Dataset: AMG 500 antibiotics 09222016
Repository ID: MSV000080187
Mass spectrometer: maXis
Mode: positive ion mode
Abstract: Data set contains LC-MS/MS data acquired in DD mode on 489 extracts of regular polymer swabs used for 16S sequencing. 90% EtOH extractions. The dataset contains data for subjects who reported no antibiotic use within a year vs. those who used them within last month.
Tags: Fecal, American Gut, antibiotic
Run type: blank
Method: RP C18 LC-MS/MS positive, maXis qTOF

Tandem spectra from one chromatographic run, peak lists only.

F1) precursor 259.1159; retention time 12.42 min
Intense	259.116
Moderate	165.109	98.070
Faint	257.098	191.109	133.984	237.063	246.823	248.896	240.262	236.871	190.147

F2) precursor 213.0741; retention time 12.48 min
Intense	213.074
Moderate	162.912	113.966	162.012	188.926	201.928	83.078	124.935
Faint	182.918	132.929	136.083	167.953	192.970

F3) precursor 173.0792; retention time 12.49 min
Intense	173.078
Moderate	149.940
Faint	153.977	132.040	148.974	88.074	91.016	85.946	90.903

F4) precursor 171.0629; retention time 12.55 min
Intense	171.063
Moderate	141.968	165.963	111.041	130.012	150.014
Faint	148.976	85.076

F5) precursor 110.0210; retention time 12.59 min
Intense	96.009	87.003
Moderate	99.015	86.006	77.998
Faint	90.947	105.013

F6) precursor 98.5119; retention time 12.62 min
Intense	87.003	96.009
Moderate	88.954
Faint	77.999	86.006	80.974

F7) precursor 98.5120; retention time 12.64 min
Intense	96.010	87.004
Moderate	86.006
Faint	95.008

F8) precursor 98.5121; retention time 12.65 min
Intense	87.004	96.009
Moderate	95.013	90.950

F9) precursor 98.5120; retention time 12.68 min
Intense	96.009	87.005
Moderate	95.011	90.948
Faint	87.124	86.008	95.978	88.023

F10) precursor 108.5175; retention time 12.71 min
Intense	96.009	87.003
Moderate	77.998	98.012	99.949	107.010

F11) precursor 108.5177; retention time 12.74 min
Intense	87.004	96.009	97.009	86.006
Moderate	88.005	106.013	77.995	105.015	95.010	84.002	93.057	90.900	101.015	98.942

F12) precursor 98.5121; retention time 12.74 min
Intense	87.004	97.010	96.009
Moderate	95.011	88.003
Faint	91.120	80.971	92.952	79.000	87.074

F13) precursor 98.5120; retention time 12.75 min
Intense	96.008	97.009	87.004
Moderate	86.010	88.004	88.954	90.945
Faint	95.016	96.109

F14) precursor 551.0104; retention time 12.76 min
Intense	536.997	133.972	527.994	115.961	247.934	95.010	117.961	151.980
Moderate	471.983	480.994	528.986	526.994	321.926	319.930	545.950	450.475	537.499	185.952	528.237	538.007	538.501	246.924

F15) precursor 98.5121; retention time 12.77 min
Intense	96.009	97.010	87.004
Moderate	88.003	95.011
Faint	86.005

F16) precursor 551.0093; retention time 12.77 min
Intense	133.973	115.964	527.995	537.003	471.984	537.995	247.929	95.010	528.994	480.988	117.960
Moderate	528.492	151.982	481.990	228.908	299.931	246.924	526.498	229.928	411.944	265.924	319.929

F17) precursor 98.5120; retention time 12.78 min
Intense	96.009	87.004	97.009
Moderate	88.005	95.012
Faint	88.951	96.076	79.002	84.006	86.005

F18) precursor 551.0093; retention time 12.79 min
Intense	537.000	133.973	527.991	95.009	115.963	247.933
Moderate	528.495	528.993	480.994	431.501	471.979	537.997	119.956	117.959	151.986	424.986	453.948	537.510	299.923	497.479	135.969	319.936

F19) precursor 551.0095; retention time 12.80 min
Intense	536.999	115.962	133.973	471.992	538.005
Moderate	95.008	247.932	480.990	245.937	528.991	527.994	243.939	424.985	212.917	151.979	229.919	538.506	537.504	481.994	256.960	74.936	497.488

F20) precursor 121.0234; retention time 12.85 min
Intense	106.016	97.009	78.929	118.970	88.005	114.980	109.018	79.936
Moderate	91.963	105.950	103.952	104.009	92.902

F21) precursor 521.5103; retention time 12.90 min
Intense	507.495	498.488	451.491	442.489
Moderate	247.935	507.995	453.963	256.964	144.951	258.921	458.771	339.946	358.975	378.705	460.265	413.880	460.503	485.756	503.925	498.431	321.924	453.901
